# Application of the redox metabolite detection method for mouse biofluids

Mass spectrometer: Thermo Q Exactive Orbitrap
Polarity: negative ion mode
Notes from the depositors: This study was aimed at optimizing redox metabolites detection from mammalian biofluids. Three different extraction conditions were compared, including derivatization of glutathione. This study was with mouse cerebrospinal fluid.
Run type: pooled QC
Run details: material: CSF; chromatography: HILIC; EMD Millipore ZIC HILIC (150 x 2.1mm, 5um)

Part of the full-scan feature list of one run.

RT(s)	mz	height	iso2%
455	151.997	1.2e5	-
455	228.013	1.1e5	-
455	107.991	1.0e5	-
455	193.008	9.2e4	-
455	184.961	8.6e4	-
455	231.982	7.5e4	-
455	398.956	6.5e4	-
455	380.986	6.4e4	-
455	277.943	6.3e4	-
455	88.988	5.8e4	-
455	404.045	5.8e4	-
455	409.043	5.5e4	-
455	213.002	5.5e4	-
455	390.049	4.9e4	-
455	343.967	4.7e4	-
455	137.024	4.7e4	-
455	102.056	4.4e4	-
455	111.020	4.3e4	-
455	126.020	4.2e4	-
455	387.018	4.2e4	-
455	165.997	3.9e4	-
455	191.989	3.9e4	-
455	127.077	3.7e4	-
455	342.045	3.6e4	-
455	408.059	3.3e4	-
455	130.999	3.3e4	-
455	371.988	3.1e4	-
455	290.954	3.1e4	-
455	96.009	3.1e4	-
455	239.003	3.0e4	-
455	117.056	2.9e4	-
455	116.072	2.8e4	-
455	419.056	2.8e4	-
455	320.062	2.7e4	-
457	403.061	9.5e4	-
457	341.833	9.2e4	-
457	339.835	6.1e4	-
457	254.933	5.4e4	-
457	224.763	5.1e4	-
457	386.035	4.6e4	-
457	259.046	4.2e4	-
457	141.092	3.7e4	-
457	149.097	3.7e4	-
457	343.831	3.3e4	-
457	96.985	3.2e4	-
458	145.014	3.5e5	-
458	288.957	4.1e4	-
458	93.019	3.9e4	-
458	272.089	3.4e4	-
458	287.973	3.0e4	-
458	188.939	2.9e4	-
460	222.765	5.6e4	-
460	271.960	4.3e4	-
460	269.962	4.2e4	-
460	144.030	4.0e4	-
460	107.050	3.6e4	-
460	171.066	3.5e4	-
460	103.040	3.4e4	-
460	156.943	3.3e4	-
460	194.082	2.9e4	-
461	260.993	3.4e5	-
461	78.919	2.7e5	-
461	80.917	2.6e5	-
461	364.991	2.6e5	-
461	350.976	2.2e5	-
461	321.985	2.2e5	-
461	276.987	2.2e5	-
461	110.991	2.0e5	-
461	416.947	1.6e5	10
461	155.993	1.5e5	-
461	275.979	1.1e5	-
461	273.976	1.0e5	-
461	275.013	9.9e4	-
461	277.996	9.6e4	-
461	303.974	9.3e4	-
461	362.994	7.5e4	-
461	398.957	7.3e4	-
461	261.980	7.2e4	-
461	298.943	7.2e4	-
461	335.017	6.1e4	-
461	295.885	5.7e4	-
461	252.935	5.6e4	-
461	305.032	5.3e4	-
461	228.013	4.7e4	-
461	212.018	3.3e4	-
461	277.943	3.2e4	-
461	381.970	2.8e4	-
463	586.993	1.4e5	-
463	531.943	9.6e4	-
463	458.909	4.4e4	-
463	365.976	4.3e4	-
463	408.059	2.9e4	-
463	302.052	2.7e4	-
463	88.004	3.8e5	-
463	123.902	7.7e4	-
463	142.917	5.3e4	-
463	213.186	5.0e4	-
463	140.919	4.7e4	-
463	378.049	4.1e4	-
463	86.025	3.6e4	-
